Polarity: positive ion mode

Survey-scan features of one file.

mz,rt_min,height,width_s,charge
151.041,0.70,1.4e2,4,-
131.044,0.70,8.6e1,4,-
640.893,0.71,6.1e2,4,1
638.894,0.71,4.7e2,4,-
639.896,0.71,4.5e2,4,-
129.042,0.71,4.1e2,5,-
200.979,0.71,3.5e2,5,-
112.010,0.71,3.4e2,5,-
111.014,0.71,3.3e2,4,-
243.027,0.71,3.1e2,4,-
384.937,0.71,2.5e2,4,-
225.995,0.71,2.1e2,4,-
669.849,0.71,1.9e2,3,-
670.848,0.71,1.6e2,3,-
643.884,0.71,1.6e2,4,1
385.934,0.71,1.2e2,3,-
202.979,0.71,1.2e2,4,-
245.027,0.71,1.1e2,4,-
201.982,0.71,1.1e2,3,-
525.921,0.71,1.1e2,3,-
612.896,0.71,1.1e2,4,-
411.935,0.71,1.0e2,4,-
415.890,0.71,9.1e1,3,-
584.904,0.71,8.5e1,3,-
613.893,0.71,8.4e1,4,-
498.917,0.71,7.6e1,4,-
611.900,0.71,7.6e1,4,-
147.058,0.71,6.1e1,4,-
582.900,0.71,5.9e1,3,-
110.002,0.72,8.1e2,3,-
223.994,0.72,6.0e2,5,-
382.937,0.72,3.1e2,4,-
224.997,0.72,2.2e2,4,-
671.850,0.72,1.8e2,4,-
254.951,0.72,1.8e2,4,-
170.072,0.72,1.6e2,4,-
140.968,0.72,1.6e2,5,-
213.924,0.72,1.6e2,4,-
184.969,0.72,1.6e2,4,-
183.971,0.72,1.4e2,4,-
672.844,0.72,1.2e2,3,1
410.933,0.72,1.2e2,4,-
524.913,0.72,1.2e2,3,-
270.955,0.72,1.1e2,4,-
526.916,0.72,1.1e2,3,-
244.027,0.72,1.1e2,4,-
754.884,0.72,7.1e1,4,-
127.030,0.72,6.5e1,4,-
614.896,0.72,6.2e1,3,-
110.268,0.72,6.2e1,3,-
273.982,0.72,6.0e1,2,-
231.933,0.72,6.0e1,4,-
182.967,0.73,4.8e2,4,-
383.939,0.73,2.0e2,4,-
268.955,0.73,2.0e2,4,-
128.025,0.73,1.4e2,5,-
114.993,0.73,1.3e2,5,-
412.930,0.73,1.0e2,4,-
414.896,0.73,1.0e2,3,-
130.046,0.73,9.2e1,5,-
496.918,0.73,7.8e1,4,-
386.935,0.73,7.4e1,5,-
123.046,0.73,5.9e1,5,-
320.873,0.76,1.1e3,2,-
488.798,0.77,2.8e2,2,-
542.740,0.78,8.1e2,3,-
544.739,0.78,4.7e2,3,-
460.779,0.78,3.2e2,3,-
526.767,0.78,1.6e2,2,-
274.883,0.78,1.4e2,3,-
290.853,0.79,2.6e3,3,-
206.887,0.79,1.6e3,3,-
292.855,0.79,8.6e2,3,-
458.778,0.79,7.0e2,3,-
208.892,0.79,4.9e2,2,-
716.622,0.79,2.6e2,2,-
122.928,0.79,1.0e3,4,-
548.703,0.79,2.5e2,3,-
634.662,0.79,2.1e2,2,-
124.929,0.79,1.7e2,3,-
906.526,0.79,6.3e1,3,-
214.857,0.80,2.1e2,2,-
175.125,0.82,2.4e2,2,-
204.878,0.82,2.0e2,2,-
185.039,0.83,9.3e2,2,-
187.037,0.83,6.6e1,2,-
174.900,0.84,2.3e2,5,-
310.838,0.84,2.1e2,3,-
105.115,0.84,1.1e2,3,-
133.067,0.84,6.2e1,11,-
130.050,0.85,5.8e2,4,-
147.080,0.85,5.7e2,4,-
258.117,0.85,2.5e2,2,-
544.748,0.85,1.0e2,3,-
305.141,0.85,9.3e1,4,-
134.051,0.85,8.2e1,3,-
148.062,0.85,6.7e2,3,-
102.058,0.85,1.4e2,3,-
104.074,0.86,2.9e2,2,-
215.026,0.86,1.7e2,4,-
149.073,0.86,7.1e1,5,-
118.091,0.87,6.4e1,3,-
219.032,0.88,2.5e2,3,-
455.122,0.89,1.3e3,2,-
249.044,0.89,6.0e1,4,-
138.058,0.90,3.4e2,2,-
263.023,0.91,4.8e2,9,-
446.195,0.91,6.7e1,3,-
543.139,0.92,8.3e2,3,-
325.121,0.92,4.7e2,2,-
335.072,0.92,4.4e2,2,-
343.132,0.92,2.2e2,3,-
489.203,0.92,2.0e2,4,-
161.098,0.92,1.8e2,3,-
123.060,0.92,1.7e2,2,-
261.045,0.92,1.3e2,5,-
505.194,0.92,1.3e2,2,-
484.125,0.92,1.1e2,3,-
685.255,0.92,9.1e1,2,-
491.194,0.92,7.4e1,4,-
276.127,0.93,2.7e2,4,-
503.217,0.93,2.6e2,3,-
127.044,0.93,2.4e2,3,-
348.080,0.93,1.7e2,2,-
145.055,0.93,1.5e2,4,-
476.177,0.93,1.4e2,4,-
783.228,0.93,1.3e2,3,-
219.109,0.93,9.7e1,2,-
289.099,0.93,8.5e1,3,-
163.065,0.93,8.4e1,3,-
112.055,0.93,6.4e1,2,-
381.070,0.94,3.5e3,4,-
382.089,0.94,9.4e2,5,-
383.089,0.94,7.4e2,5,1
1065.330,0.94,2.3e2,5,1
1407.452,0.94,1.4e2,4,-
145.052,0.94,1.2e2,4,-
1749.577,0.94,9.4e1,2,-
725.213,0.94,9.3e1,4,-
152.061,0.94,8.9e1,4,-
613.170,0.94,8.6e1,4,-
643.179,0.94,7.7e1,3,-
134.049,0.94,6.0e1,7,-
723.208,0.95,5.4e2,4,-
460.212,0.95,4.7e2,3,-
365.114,0.95,2.5e2,5,1
134.053,0.95,7.1e1,6,-
118.090,0.96,2.7e2,3,-
805.193,0.96,6.6e1,7,1
277.040,0.96,1.6e2,7,-
859.133,0.96,1.4e2,7,1
623.073,0.97,2.3e2,3,-
585.118,0.97,1.4e2,3,-
242.993,0.98,8.2e2,3,-
280.957,0.98,1.4e2,4,-
169.021,0.98,8.5e1,3,-
244.997,0.99,9.3e1,4,-
517.019,1.00,1.6e2,8,-
365.116,1.02,1.1e2,6,-
152.061,1.31,1.5e2,3,-
219.105,1.32,5.9e1,2,-
484.127,1.33,1.9e2,2,-
118.090,1.33,1.7e2,3,1
161.099,1.33,1.1e2,3,-
277.039,1.33,1.1e2,4,-
146.098,1.33,9.2e1,2,-
150.062,1.43,1.4e2,6,-
133.036,1.43,7.8e1,8,-
461.983,1.48,5.9e1,3,-
462.993,1.49,1.0e2,3,1
169.017,1.50,3.9e2,4,-
242.997,1.50,3.8e2,5,1
113.029,1.50,1.4e2,5,-
143.039,1.50,9.5e1,4,-
141.023,1.50,9.1e1,4,-
125.027,1.50,9.1e1,4,-
449.989,1.50,8.7e1,4,-
450.989,1.50,6.0e1,5,-
129.022,1.52,2.4e2,4,-
437.984,1.52,2.0e2,4,-
393.992,1.52,2.0e2,4,1
438.990,1.52,1.7e2,4,-
139.008,1.53,2.0e2,4,-
230.998,1.53,7.7e1,4,-
111.012,1.53,6.8e1,4,-
157.020,1.53,6.3e1,6,-
337.097,1.56,2.0e2,4,2
381.094,1.56,9.1e1,3,-
673.189,1.56,7.1e1,3,-
130.056,1.58,6.2e1,3,-
381.091,1.61,6.6e1,4,-
130.052,1.66,6.4e1,5,-
123.047,1.80,2.7e2,7,-
322.091,1.81,4.9e2,4,1
643.178,1.81,4.4e2,3,1
322.597,1.82,1.6e2,3,-
330.069,1.82,1.3e2,4,-
130.055,1.82,9.8e1,4,-
332.144,1.83,7.9e1,2,-
113.038,1.85,2.4e2,4,-
416.025,1.85,7.3e1,2,-
182.083,1.88,5.5e2,5,-
307.086,1.88,5.3e2,4,-
165.058,1.88,3.5e2,10,1
123.049,1.88,8.8e1,5,-
183.092,1.88,7.4e1,5,-
666.077,1.88,6.3e1,2,-
613.166,1.89,5.3e2,3,-
136.079,1.89,1.7e2,5,-
484.126,1.89,1.5e2,4,-
615.177,1.89,8.3e1,2,-
101.026,1.89,1.5e2,4,1
346.066,1.89,1.3e2,4,-
348.077,1.95,6.2e2,4,-
462.260,1.95,5.9e1,4,-
132.104,1.96,3.3e2,4,1
462.267,1.97,5.9e1,4,-
269.116,1.98,7.1e2,4,1
136.062,1.98,6.7e2,3,1
268.505,1.98,2.4e2,2,-
268.579,1.98,1.7e2,3,-
241.161,1.98,6.0e1,5,-
132.101,2.05,5.8e2,3,-
133.110,2.05,7.5e1,5,-
284.106,2.05,6.6e1,4,-
152.061,2.06,1.0e2,3,-
153.024,2.11,1.0e2,6,1
346.123,2.11,7.5e1,3,-
386.000,2.11,7.2e1,3,-
171.033,2.12,2.2e2,5,-
229.158,2.16,1.1e2,6,-
261.151,2.19,8.0e1,3,-
141.963,2.20,6.8e1,29,-
203.145,2.27,7.4e1,3,-
141.966,2.33,6.5e1,9,-
283.136,2.35,5.9e1,3,-
374.121,2.37,1.4e2,3,-
121.089,2.55,1.1e2,3,-
120.080,2.55,6.2e2,2,-
167.096,2.55,1.5e2,2,-
171.032,2.58,9.3e1,5,-
384.133,2.65,6.6e1,3,-
203.145,2.66,1.1e2,4,-
281.158,2.67,1.7e2,3,-
219.140,2.73,2.1e2,3,-
171.033,2.74,1.6e2,4,-
260.171,2.79,6.1e1,4,-
219.056,2.85,2.1e2,3,-
203.146,2.85,1.7e2,2,-
233.156,2.86,1.5e2,3,-
474.181,2.92,7.2e2,3,1
342.220,2.93,7.8e1,4,-
335.121,2.93,5.9e1,4,-
298.104,3.04,1.4e2,3,-
231.179,3.08,8.8e1,4,-
235.149,3.10,2.8e2,3,-
253.127,3.10,7.4e1,2,-
231.174,3.10,8.7e1,4,-
229.163,3.11,7.7e1,4,-
448.201,3.14,8.6e2,3,1
700.166,3.15,6.1e1,4,-
188.073,3.19,6.0e2,4,1
205.101,3.20,3.3e2,2,-
307.177,3.24,1.9e2,4,-
359.239,3.30,1.5e2,3,-
449.117,3.31,2.0e2,6,1
265.162,3.34,8.8e1,2,-
231.176,3.35,2.5e2,3,1
611.169,3.50,1.5e2,4,-
457.118,3.54,7.9e1,3,-
117.096,3.55,6.3e1,2,-
436.185,3.59,6.6e1,10,-
581.149,3.60,4.6e3,3,1
1161.304,3.60,1.7e2,2,1
580.153,3.60,1.1e2,2,-
613.145,3.61,8.4e1,5,-
727.209,3.66,1.1e2,5,1
727.220,3.67,1.1e2,3,1
444.220,3.67,7.0e1,3,-
611.162,3.69,6.5e1,3,1
141.964,3.73,6.9e1,35,-
595.170,3.77,5.4e2,3,1
265.161,3.78,1.0e2,3,-
563.142,3.79,2.4e2,4,1
581.120,3.80,7.3e3,2,-
582.160,3.80,4.0e3,4,1
1161.301,3.80,5.3e2,3,1
1741.451,3.80,5.2e2,3,-
580.151,3.80,2.2e2,5,-
1743.450,3.80,2.2e2,2,1
1163.328,3.80,1.3e2,4,-
581.729,3.80,1.0e2,3,-
579.141,3.81,2.3e2,4,-
613.147,3.81,1.9e2,6,-
1215.213,3.81,1.2e2,5,-
614.163,3.81,6.3e1,5,-
406.178,3.84,6.0e1,9,-
634.065,3.85,6.1e1,5,-
581.143,3.86,5.5e3,2,-
1162.310,3.86,1.2e2,3,-
245.192,3.87,1.8e2,2,-
566.163,3.88,2.7e3,3,1
547.152,3.88,2.2e2,3,1
1709.465,3.88,9.4e1,2,1
1130.316,3.89,1.3e2,3,-
233.090,3.89,8.2e1,3,-
458.233,3.91,7.5e1,3,-
612.172,3.92,3.1e3,3,1
449.115,3.92,2.1e2,3,1
1221.325,3.92,2.0e2,3,1
665.089,3.92,1.2e2,3,-
609.157,3.92,1.0e2,3,-
1274.227,3.92,9.2e1,3,-
610.158,3.93,2.0e2,3,-
643.162,3.93,1.7e2,4,-
664.079,3.93,1.4e2,4,-
727.213,3.97,3.2e2,4,1
757.229,3.97,2.0e2,3,1
595.173,3.99,2.6e2,3,1
291.181,3.99,9.2e1,3,-
141.962,4.01,6.5e1,5,-
667.154,4.03,1.9e2,3,-
652.812,4.03,1.1e2,2,1
1182.216,4.04,9.5e1,4,1
566.671,4.05,6.0e1,4,-
565.115,4.06,7.0e3,2,-
566.160,4.06,5.3e3,5,1
1693.469,4.06,1.0e3,3,1
1129.314,4.06,6.7e2,4,1
547.150,4.06,5.8e2,4,1
565.843,4.06,5.0e2,2,-
565.728,4.06,4.5e2,3,-
1976.537,4.06,3.6e2,3,1
1976.040,4.06,3.4e2,2,1
1694.986,4.06,7.4e1,3,-
245.191,4.07,1.8e2,3,-
565.506,4.07,7.5e1,3,-
566.871,4.07,6.1e1,4,-
1182.230,4.08,1.3e2,5,1
339.080,4.09,1.4e2,4,-
787.241,4.09,7.0e1,3,-
727.213,4.09,6.2e1,5,1
611.169,4.10,1.4e2,4,-
451.121,4.12,1.8e2,2,-
448.107,4.12,1.3e2,2,-
322.184,4.12,6.6e1,3,-
547.151,4.15,3.2e2,3,1
1129.315,4.15,2.5e2,3,1
1182.231,4.15,1.3e2,4,-
565.133,4.16,6.3e3,2,-
566.163,4.16,3.2e3,6,-
1693.466,4.16,1.7e2,2,1
618.075,4.16,6.8e1,3,-
592.115,4.17,6.3e1,4,-
587.142,4.17,6.2e1,10,-
484.234,4.20,8.6e1,4,-
463.126,4.23,1.5e3,3,1
237.196,4.25,7.7e1,3,-
596.175,4.28,4.9e3,4,1
433.120,4.28,5.9e2,4,1
595.751,4.28,2.1e2,2,-
1783.509,4.28,1.2e2,3,-
1784.483,4.29,1.6e2,2,-
1242.246,4.29,1.4e2,4,1
596.727,4.29,8.8e1,4,-
648.084,4.30,1.7e2,5,-
649.090,4.30,1.3e2,5,1
617.160,4.30,5.9e1,6,-
480.230,4.34,4.8e2,3,1
535.155,4.35,9.3e1,3,-
239.134,4.36,1.1e2,3,-
197.086,4.38,1.2e2,4,-
105.037,4.38,9.7e1,3,-
757.203,4.39,2.3e3,3,1
179.075,4.39,1.9e2,4,1
484.243,4.40,9.4e1,3,-
626.187,4.41,4.0e3,4,1
787.214,4.41,1.5e3,3,1
463.132,4.41,2.2e2,4,-
1302.254,4.41,1.1e2,2,1
482.244,4.42,3.8e2,3,-
678.093,4.42,1.5e2,4,-
679.105,4.43,1.2e2,5,-
535.148,4.45,1.7e3,3,1
575.178,4.45,7.0e1,2,-
480.230,4.46,4.0e2,3,1
579.177,4.48,3.9e2,3,-
611.172,4.48,6.9e1,11,-
737.090,4.48,6.6e1,4,-
482.247,4.50,2.3e2,3,-
496.224,4.50,6.4e1,4,-
332.225,4.53,7.1e1,3,-
433.116,4.55,1.1e3,2,1
279.179,4.55,1.3e2,3,-
609.188,4.56,7.1e1,4,1
581.158,4.62,1.9e2,3,-
347.173,4.62,1.3e2,3,-
141.961,4.62,5.9e1,5,-
163.139,4.63,6.0e1,3,-
503.199,4.65,3.1e2,3,-
